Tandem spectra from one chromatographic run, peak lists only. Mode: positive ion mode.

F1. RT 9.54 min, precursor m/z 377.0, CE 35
m/z	intensità
308.0	34.06
309.0	100.00

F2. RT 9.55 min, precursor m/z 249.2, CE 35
m/z	intensità
115.1	27.69
117.2	19.32
132.2	4.22
173.1	100.00
175.1	8.41
191.1	4.91
193.2	6.39
207.2	7.03
231.0	13.65

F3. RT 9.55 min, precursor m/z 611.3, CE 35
m/z	intensità
195.1	17.75
196.1	7.31
236.3	8.20
366.4	13.55
367.2	11.67
368.3	6.35
369.2	8.07
370.2	8.26
397.2	35.38
398.2	64.65
399.2	89.40
436.1	7.78
437.1	9.14
438.0	17.08
448.3	24.46
449.2	74.27
450.3	100.00
579.2	55.96

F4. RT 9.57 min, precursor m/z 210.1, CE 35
m/z	intensità
175.0	7.20
192.9	100.00

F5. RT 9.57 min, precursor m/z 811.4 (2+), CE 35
m/z	intensità
666.3	10.38
680.2	31.76
681.0	12.33
722.7	10.65
728.0	5.96
736.9	100.00
788.3	14.09
789.0	4.53
793.6	10.23
1066.4	7.10
1164.6	7.40
1165.5	13.70
1166.5	4.70
1222.5	6.51

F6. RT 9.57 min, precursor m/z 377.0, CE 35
m/z	intensità
308.0	31.05
309.1	100.00

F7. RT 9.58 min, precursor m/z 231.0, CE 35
m/z	intensità
83.3	10.33
119.5	12.54
125.2	14.97
129.1	25.17
157.2	10.42
168.3	12.24
169.7	11.94
175.1	18.55
185.2	36.18
186.2	31.84
187.2	100.00
188.1	20.10
189.0	13.88
199.2	33.23
201.1	10.30
208.2	47.12
212.4	32.98
213.3	36.87

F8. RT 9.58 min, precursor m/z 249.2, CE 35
m/z	intensità
101.2	4.10
114.6	13.46
115.3	21.11
117.3	11.83
132.2	5.62
172.3	7.39
173.2	100.00
175.0	6.02
193.2	5.84
203.2	7.12
231.2	21.29

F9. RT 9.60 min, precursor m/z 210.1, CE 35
m/z	intensità
175.1	7.19
192.9	100.00

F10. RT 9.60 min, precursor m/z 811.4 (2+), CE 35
m/z	intensità
666.4	13.33
680.2	39.97
681.0	17.61
723.0	12.24
736.9	100.00
737.9	5.12
788.4	16.47
793.6	6.65
1066.4	5.43
1164.5	6.13
1165.5	11.38
1166.5	5.32
1222.6	5.96

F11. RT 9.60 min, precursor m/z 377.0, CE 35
m/z	intensità
308.0	33.74
309.0	100.00

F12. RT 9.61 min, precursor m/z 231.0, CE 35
m/z	intensità
99.4	13.64
109.3	20.17
129.4	13.46
145.3	14.07
151.1	14.34
159.0	16.50
185.2	25.76
186.2	26.32
187.1	100.00
189.1	15.59
190.2	14.36
199.1	20.73
201.0	23.05
208.0	47.44
212.3	43.29
213.2	55.66
214.3	15.27
219.2	15.53

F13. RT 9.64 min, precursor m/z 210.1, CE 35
m/z	intensità
175.0	6.92
192.9	100.00

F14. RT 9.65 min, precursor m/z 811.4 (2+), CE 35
m/z	intensità
666.4	14.98
680.2	48.29
681.0	17.75
722.8	12.46
728.4	5.64
736.7	100.00
737.4	42.99
788.3	21.37
793.5	8.12
1066.4	7.14
1164.5	8.29
1165.5	15.94
1166.6	5.85
1222.6	8.36

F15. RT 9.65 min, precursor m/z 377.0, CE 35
m/z	intensità
308.0	35.06
309.0	100.00

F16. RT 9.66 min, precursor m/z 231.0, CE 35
m/z	intensità
111.4	13.23
131.4	11.49
140.2	12.43
143.0	12.30
175.3	13.10
185.1	15.92
186.1	40.33
187.2	100.00
194.1	12.63
199.1	14.25
201.5	13.31
203.1	21.29
208.1	29.81
212.2	50.73
213.1	63.87
216.2	14.29
220.8	10.43
222.3	15.66

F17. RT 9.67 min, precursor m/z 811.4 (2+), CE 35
m/z	intensità
666.2	10.96
680.4	54.20
722.8	7.87
723.5	4.04
728.1	4.08
736.9	100.00
788.6	18.68
794.0	5.85
1066.4	7.40
1164.5	5.42
1165.5	13.04
1166.6	4.42

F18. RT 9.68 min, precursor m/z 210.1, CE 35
m/z	intensità
175.1	6.68
192.9	100.00

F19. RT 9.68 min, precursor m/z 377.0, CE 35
m/z	intensità
308.0	30.49
309.0	100.00

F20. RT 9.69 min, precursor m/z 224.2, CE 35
m/z	intensità
93.3	8.95
121.2	4.93
165.1	32.98
178.1	8.54
183.1	12.49
196.2	5.58
206.3	15.00
207.2	100.00

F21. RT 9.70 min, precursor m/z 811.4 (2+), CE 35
m/z	intensità
666.1	13.95
667.0	4.55
680.2	55.81
681.0	15.38
722.8	13.15
728.0	4.85
736.8	100.00
737.5	29.10
788.7	21.64
793.6	10.77
995.4	4.28
1066.5	6.96
1164.5	7.45
1165.5	15.43
1166.5	4.33
1222.6	5.66

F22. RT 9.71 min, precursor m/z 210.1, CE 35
m/z	intensità
175.0	6.40
192.9	100.00

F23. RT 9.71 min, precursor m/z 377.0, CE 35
m/z	intensità
308.0	30.10
309.0	100.00

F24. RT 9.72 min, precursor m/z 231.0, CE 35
m/z	intensità
108.1	12.85
125.0	12.76
129.3	20.76
130.4	13.32
147.1	17.19
168.1	19.84
175.3	25.56
179.2	30.93
186.2	35.72
187.1	100.00
196.3	21.37
202.2	17.33
203.2	30.49
208.2	22.36
212.3	33.81
213.1	98.83
214.2	12.41
222.0	16.39

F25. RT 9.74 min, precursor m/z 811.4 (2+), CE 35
m/z	intensità
666.4	11.33
667.0	5.02
680.2	54.49
680.9	11.52
722.8	11.74
723.5	4.59
728.0	8.31
736.8	100.00
737.4	28.76
788.5	25.51
793.5	13.53
1065.4	5.23
1066.4	7.98
1164.5	7.84
1165.5	21.12
1166.5	5.53
1221.5	4.11
1222.6	8.23

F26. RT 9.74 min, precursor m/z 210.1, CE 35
m/z	intensità
175.1	6.27
193.0	100.00

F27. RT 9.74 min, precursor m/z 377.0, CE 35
m/z	intensità
308.2	48.66
309.1	100.00

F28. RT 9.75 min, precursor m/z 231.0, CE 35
m/z	intensità
108.2	4.54
116.4	6.62
129.2	7.60
157.1	7.70
171.3	7.87
174.3	6.22
184.1	11.85
185.1	10.83
186.0	6.67
187.0	39.79
195.0	12.54
196.2	21.98
199.0	9.92
208.0	6.24
212.2	18.48
213.0	100.00
214.2	15.62
221.9	11.02

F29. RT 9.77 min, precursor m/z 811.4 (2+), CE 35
m/z	intensità
665.8	4.91
666.5	15.19
680.2	49.88
680.9	18.75
722.9	18.40
728.1	6.38
736.7	100.00
737.4	28.37
788.4	17.42
789.0	6.57
793.5	9.77
1065.4	4.16
1066.4	8.12
1164.5	8.00
1165.6	19.81
1166.5	5.20
1222.6	9.28

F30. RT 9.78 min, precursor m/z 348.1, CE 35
m/z	intensità
119.2	6.73
136.2	100.00

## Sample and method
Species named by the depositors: Spinacia oleracea
Acquired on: LTQ-FT (Thermo Fisher Scientific)
Sample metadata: organism: Spinacia oleracea; cultivar: Kurohaminstarland; tissue: leaf
Project: Comparison of leaf metabolites among spinach varieties
